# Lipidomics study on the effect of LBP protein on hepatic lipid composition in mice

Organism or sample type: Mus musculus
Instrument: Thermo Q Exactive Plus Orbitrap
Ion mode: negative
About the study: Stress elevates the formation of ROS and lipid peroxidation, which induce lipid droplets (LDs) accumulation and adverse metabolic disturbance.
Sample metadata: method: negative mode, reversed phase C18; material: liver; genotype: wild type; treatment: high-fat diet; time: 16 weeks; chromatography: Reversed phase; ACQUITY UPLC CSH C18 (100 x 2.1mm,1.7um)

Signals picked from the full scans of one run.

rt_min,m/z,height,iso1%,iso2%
8.19,212.6452,1.2e5,-,-
8.19,964.5349,1.1e5,63,-
8.19,1002.5051,9.2e4,-,-
8.19,1190.4901,8.7e4,-,-
8.19,992.4842,8.4e4,-,-
8.19,1065.4761,8.2e4,103,71
8.19,361.1610,7.7e4,-,-
8.19,341.2674,7.2e4,-,-
8.19,215.9981,7.1e4,-,-
8.19,272.2294,6.5e4,-,-
8.19,467.2391,6.1e4,-,-
8.19,221.1527,6.0e4,-,-
8.19,266.0189,4.0e4,-,-
8.21,980.5131,3.2e5,54,-
8.21,908.5135,3.1e5,51,39
8.21,1122.5039,2.6e5,56,-
8.21,1132.4603,1.4e5,45,-
8.21,499.4126,1.2e5,-,-
8.21,922.4780,1.0e5,54,-
8.21,343.2466,9.2e4,-,-
8.21,867.5458,9.1e4,-,-
8.21,1044.4882,9.1e4,-,-
8.21,229.8723,8.5e4,-,-
8.21,758.4935,8.4e4,-,-
8.21,1112.4734,7.7e4,-,-
8.21,513.3396,7.3e4,-,-
8.21,215.0235,6.7e4,-,-
8.21,257.1010,6.3e4,-,-
8.21,243.1946,5.8e4,-,-
8.21,297.2050,5.5e4,-,-
8.21,380.2686,5.4e4,-,-
8.24,893.5310,3.0e5,-,-
8.24,862.5539,2.0e5,63,-
8.24,557.4539,1.6e5,51,-
8.24,795.5132,1.4e5,55,-
8.24,1184.4731,9.0e4,-,-
8.24,792.5112,8.9e4,-,-
8.24,1028.5026,8.3e4,-,-
8.24,329.2311,7.2e4,-,-
8.24,241.1790,5.7e4,-,-
8.24,223.0954,5.1e4,-,-
8.24,282.2499,3.9e4,-,-
8.26,872.4624,3.2e5,-,-
8.26,289.8834,6.6e4,-,-
8.26,308.9138,5.5e4,-,-
8.26,254.9370,5.4e4,-,-
8.26,230.0471,4.3e4,-,-
8.28,886.5791,1.6e5,56,-
8.28,356.9189,7.7e4,-,-
8.28,1008.4369,5.4e4,-,-
8.28,330.9184,5.0e4,-,-
8.28,231.0028,4.2e4,-,-
8.30,828.4753,2.9e5,49,-
8.30,514.8897,2.3e5,-,-
8.30,215.0201,1.7e5,-,-
8.30,820.5087,1.1e5,60,-
8.30,276.7972,9.1e4,-,-
8.30,201.1476,6.6e4,-,-
8.30,243.0854,5.0e4,-,-
8.33,881.4720,3.3e5,40,-
8.33,949.4595,1.5e5,-,-
8.33,301.5381,1.1e5,-,-
8.33,598.8505,8.0e4,-,-
8.33,214.9922,5.9e4,-,-
8.33,875.4566,5.5e4,-,-
8.33,536.8807,5.3e4,-,-
8.33,281.1736,4.4e4,-,-
8.35,995.5047,1.6e5,-,-
8.35,732.4028,7.8e4,-,-
8.35,472.8302,4.0e4,-,-
8.35,492.8953,3.9e4,-,-
8.38,952.5022,1.7e5,-,-
8.38,766.5347,8.1e4,-,-
8.38,843.5439,7.4e4,-,-
8.38,1036.4696,6.4e4,-,-
8.38,249.1477,4.7e4,-,-
8.40,816.5269,3.2e5,56,50
8.40,900.5708,2.6e5,47,-
8.40,956.5125,2.5e5,60,-
8.40,1098.5020,2.0e5,59,-
8.40,1024.5001,1.8e5,88,-
8.40,1040.4729,1.6e5,-,-
8.40,878.5179,1.5e5,46,-
8.40,206.6388,1.5e5,-,-
8.40,1092.4865,1.4e5,74,-
8.40,1166.4887,1.3e5,-,-
8.40,972.4860,1.3e5,51,-
8.40,1108.4612,1.1e5,-,-
8.40,1160.4725,1.0e5,-,-
8.40,911.5234,9.8e4,-,-
8.40,968.4816,8.1e4,37,-
8.40,206.8899,6.8e4,-,-
8.40,1088.4758,6.6e4,-,-
8.40,393.8910,5.6e4,-,-
8.40,312.2241,5.1e4,-,-
8.40,209.1166,4.5e4,-,-
8.40,293.2102,3.9e4,-,-
8.42,748.4854,2.9e5,-,-
8.42,880.5273,2.2e5,-,-
8.42,870.5823,1.3e5,-,-
